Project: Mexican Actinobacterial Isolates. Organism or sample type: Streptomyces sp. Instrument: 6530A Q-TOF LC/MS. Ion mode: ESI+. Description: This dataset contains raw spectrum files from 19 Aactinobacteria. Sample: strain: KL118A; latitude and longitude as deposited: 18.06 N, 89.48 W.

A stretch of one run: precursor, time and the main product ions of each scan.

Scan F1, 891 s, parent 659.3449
ProductMz,Abund
148.075,1000
105.070,396
130.066,159
103.053,37
79.050,35

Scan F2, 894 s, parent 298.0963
ProductMz,Abund
186.104,1000
127.029,680
57.071,452
230.087,194
105.072,166
60.082,127
197.070,95
266.808,94
125.010,80
239.016,63

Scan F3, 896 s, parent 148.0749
ProductMz,Abund
148.072,1000
103.051,502
99.944,288
84.042,185
130.060,118
105.066,105

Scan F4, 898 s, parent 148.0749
ProductMz,Abund
148.078,1000
105.070,614
130.063,507
103.048,188
77.035,85

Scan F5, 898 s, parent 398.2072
ProductMz,Abund
105.069,1000
187.119,608
233.132,455
215.127,267
68.047,240
120.079,140
134.096,133
259.103,130
84.040,110
122.093,97
198.966,88
111.048,85
128.059,72
155.821,60
293.155,53
216.785,32
91.056,32

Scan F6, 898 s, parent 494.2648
ProductMz,Abund
148.076,1000
105.070,554
103.052,320
129.100,258
123.097,241
77.035,169
122.105,158
395.132,150
164.101,126
140.141,123
171.113,98
105.121,94
392.921,92
327.246,92
190.053,67
130.068,66
159.078,61
159.977,60
106.076,59
251.969,55
123.125,50
165.110,36

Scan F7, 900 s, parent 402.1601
ProductMz,Abund
105.071,1000
118.051,408
299.089,313
125.013,176
110.074,141
358.163,72
235.100,72

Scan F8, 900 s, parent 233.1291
ProductMz,Abund
105.071,1000
68.045,532
156.075,398
187.127,386
123.054,370
177.118,236
72.080,190
129.111,66
72.107,36

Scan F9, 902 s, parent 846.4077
ProductMz,Abund
846.401,1000
516.245,662
500.216,534
665.295,463
351.168,449
175.058,402
681.326,268
335.122,249
188.069,197
105.069,161
257.118,128
186.076,105
429.169,96
681.389,95
665.723,84
413.173,75
403.174,68
191.083,62
432.380,40
501.663,29

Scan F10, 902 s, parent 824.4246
ProductMz,Abund
148.074,1000
105.069,486
130.063,186
122.092,119
164.104,96
103.052,54

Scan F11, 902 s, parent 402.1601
ProductMz,Abund
168.021,1000
175.080,303
299.093,245
105.069,242
356.159,227
152.030,224
358.172,202
315.081,169
231.099,150
195.023,142
127.029,115
272.089,47

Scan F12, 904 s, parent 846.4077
ProductMz,Abund
351.167,1000
846.401,672
335.131,666
516.249,652
500.244,417
681.336,387
149.078,385
665.276,366
280.049,270
502.290,258
186.089,197
639.305,184
743.351,160
502.552,159
413.139,145
500.724,143
198.109,131
578.252,123
517.352,111
650.705,111
643.188,69
562.170,65
642.357,61
575.750,57
237.813,48
669.367,48
500.470,42
336.406,37

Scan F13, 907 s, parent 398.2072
ProductMz,Abund
105.071,1000
233.124,587
187.122,468
68.052,309
216.104,306
215.115,242
132.083,117
88.036,112
144.067,82
259.100,76
149.110,68
172.102,65
122.091,64
91.063,63
120.078,56
111.055,44
157.081,42
198.094,39
189.128,37
172.910,37

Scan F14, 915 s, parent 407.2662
ProductMz,Abund
86.099,1000
98.061,468
130.080,305
252.001,284
70.062,261
243.178,231
242.221,163
84.083,159
147.129,57
309.809,51
62.076,46
157.109,45

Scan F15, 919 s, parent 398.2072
ProductMz,Abund
105.070,1000
233.126,417
68.049,210
215.111,205
111.060,192
156.078,192
84.040,189
259.100,185
198.082,119
133.089,111
216.108,90
173.104,73
234.113,68
187.129,65
235.046,61
234.051,42
234.144,38
84.069,38
273.130,35
136.883,35
105.968,34
106.977,34
232.157,31

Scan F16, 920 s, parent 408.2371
ProductMz,Abund
114.090,1000
130.082,632
84.083,454
132.103,367
129.100,197
223.139,151
86.095,136
244.107,97
122.094,41

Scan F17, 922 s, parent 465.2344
ProductMz,Abund
72.080,1000
83.058,226
429.189,135
335.738,40

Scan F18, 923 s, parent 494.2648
ProductMz,Abund
148.074,1000
105.070,714
173.100,322
129.106,320
103.053,317
184.159,229
77.039,179
97.037,129
351.134,110
285.128,96
122.090,82

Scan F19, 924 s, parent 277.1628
ProductMz,Abund
215.126,1000
125.091,643
67.054,309
97.102,202
55.053,127
216.004,115
259.146,115
216.131,93
197.115,91
107.085,60
105.067,49
93.061,35

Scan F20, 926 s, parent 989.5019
ProductMz,Abund
148.073,1000
418.101,152
122.099,105
105.070,96
103.054,77
172.024,74
148.878,44

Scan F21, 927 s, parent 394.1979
ProductMz,Abund
118.083,1000
72.082,836
121.063,423
102.051,385
105.070,340
184.088,326
247.143,287
122.098,271
81.069,231
56.046,140
112.058,83
302.208,61
118.952,36
260.133,35
230.741,34

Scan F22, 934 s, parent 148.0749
ProductMz,Abund
148.077,1000
77.038,169
105.070,146
79.053,65

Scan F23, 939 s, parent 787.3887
ProductMz,Abund
118.088,1000
247.127,663
267.108,260
353.945,85
122.096,66
72.077,54
353.065,40
130.052,37
184.090,36

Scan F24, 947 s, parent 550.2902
ProductMz,Abund
429.206,1000
175.115,578
111.043,564
72.078,453
116.065,309
112.088,278
217.092,264
156.094,244
153.060,204
171.071,202
361.223,188
535.244,177
400.140,143
300.873,126
242.140,109
224.145,92
301.094,42

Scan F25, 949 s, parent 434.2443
ProductMz,Abund
130.065,1000
252.141,635
105.071,461
86.094,222
245.109,188
148.070,137
288.206,133
128.043,61
174.059,56
229.844,33

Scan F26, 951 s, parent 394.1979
ProductMz,Abund
72.080,1000
118.082,750
184.097,659
130.050,386
247.128,215
73.059,201
81.072,198
68.048,184
105.068,163
227.103,142
84.043,115
156.099,66

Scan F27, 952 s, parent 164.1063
ProductMz,Abund
105.067,1000
122.093,183
95.955,105

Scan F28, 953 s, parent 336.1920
ProductMz,Abund
72.081,1000
241.161,110
220.074,62

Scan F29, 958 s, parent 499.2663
ProductMz,Abund
110.071,1000
164.045,463
72.079,371
237.135,359
257.131,181
270.025,164
285.123,144
136.050,136
150.063,129
116.064,85
210.036,64
255.138,31

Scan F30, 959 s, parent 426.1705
ProductMz,Abund
150.056,1000
133.034,851
104.051,846
105.072,449
231.097,228
130.045,211
122.094,198
279.098,134
74.061,110
61.011,91
167.084,83
244.140,78
168.070,51
201.103,50
105.001,32

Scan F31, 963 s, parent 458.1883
ProductMz,Abund
185.095,1000
126.022,635
149.096,428
99.009,305
142.017,277
151.996,233
165.847,141
171.097,116
113.103,104
210.030,88

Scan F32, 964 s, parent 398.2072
ProductMz,Abund
105.069,1000
233.130,388
215.110,257
68.049,199
119.077,143
216.102,133
178.090,113
176.065,98
156.076,95
259.107,82
84.066,71
187.115,70
318.225,53
105.980,44
198.080,42
145.060,37

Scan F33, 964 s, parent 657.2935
ProductMz,Abund
136.075,1000
182.081,732
165.052,607
123.044,193
119.047,127
147.040,49

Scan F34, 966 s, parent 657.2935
ProductMz,Abund
136.073,1000
165.053,946
182.082,562
123.041,235
147.040,77
122.097,34

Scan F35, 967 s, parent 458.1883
ProductMz,Abund
170.078,1000
185.097,631
95.063,315
154.123,279
139.023,266
224.058,197
202.081,181
202.113,130
289.161,124
99.008,122
208.051,114

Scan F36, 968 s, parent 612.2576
ProductMz,Abund
136.075,1000
165.056,783
137.044,430
182.081,348
279.138,234
110.033,114
308.192,64
113.052,45
70.065,39
150.185,30

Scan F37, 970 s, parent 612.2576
ProductMz,Abund
136.078,1000
137.045,967
165.054,910
182.079,458
119.049,184
123.038,100
165.206,46
279.130,37

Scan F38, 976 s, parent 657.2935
ProductMz,Abund
165.054,1000
182.082,871
136.074,550
105.068,98
123.044,86
147.046,77

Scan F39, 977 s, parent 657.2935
ProductMz,Abund
165.055,1000
136.075,633
182.080,533
147.046,178
123.152,121
119.050,99
92.056,71
123.039,69
91.060,67
256.123,39

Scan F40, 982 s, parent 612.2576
ProductMz,Abund
136.076,1000
165.055,916
182.081,501
93.040,415
137.052,410
227.092,130
95.035,121
118.067,88
105.068,71
184.211,58
147.040,48
227.135,34
123.043,32

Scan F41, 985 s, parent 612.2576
ProductMz,Abund
136.077,1000
182.081,833
165.053,799
137.043,394
147.041,240
123.039,120
396.103,62
481.255,41

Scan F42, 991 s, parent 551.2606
ProductMz,Abund
134.095,1000
156.074,290
145.058,290
317.104,243
197.097,206
91.056,172
110.070,161
340.178,142
258.137,125
298.107,125
243.106,116
404.208,111
225.098,104
352.096,82
124.091,41

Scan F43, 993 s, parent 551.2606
ProductMz,Abund
134.095,1000
197.098,186
225.093,163
112.086,90
156.069,81
124.085,53
110.067,50
249.122,42
430.196,40
186.071,34
255.103,31

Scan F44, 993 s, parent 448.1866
ProductMz,Abund
448.188,1000
318.127,768
260.020,230
301.114,220
301.297,100
318.897,49

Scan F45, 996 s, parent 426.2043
ProductMz,Abund
102.037,1000
149.075,765
78.039,336
408.198,327
120.046,313
208.074,275
148.074,265
261.131,228
184.091,216
142.086,179
132.046,156
159.054,152
225.104,145
57.073,137
296.137,129
131.067,125
133.033,112
409.861,85
103.015,68
231.117,54
113.062,47
150.051,42
105.069,35
175.056,32
73.033,32

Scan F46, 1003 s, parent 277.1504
ProductMz,Abund
84.081,1000
130.084,712
202.996,369
70.062,316
67.050,256
83.081,213
82.047,136
105.073,111
83.988,47

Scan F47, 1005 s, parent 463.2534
ProductMz,Abund
74.061,1000
155.116,645
87.866,310
173.125,270
101.066,231
258.927,229
231.130,221
105.867,111
171.163,77
116.063,66
364.262,54

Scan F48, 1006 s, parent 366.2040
ProductMz,Abund
86.097,1000
216.130,353
215.123,104
147.046,102
121.096,55

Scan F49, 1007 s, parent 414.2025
ProductMz,Abund
121.064,1000
130.050,306
138.086,182
122.092,151
221.127,119
138.115,113
250.101,40
247.102,37
332.198,31
235.102,30

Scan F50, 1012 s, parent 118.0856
ProductMz,Abund
72.082,1000
100.073,420
118.083,347
72.132,47
100.751,33

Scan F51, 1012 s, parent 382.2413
ProductMz,Abund
215.123,1000
97.103,496
125.096,220
107.081,156
200.071,149
259.134,124
144.070,120
219.005,89
347.205,87
215.815,82
347.279,68
229.104,46
153.088,34
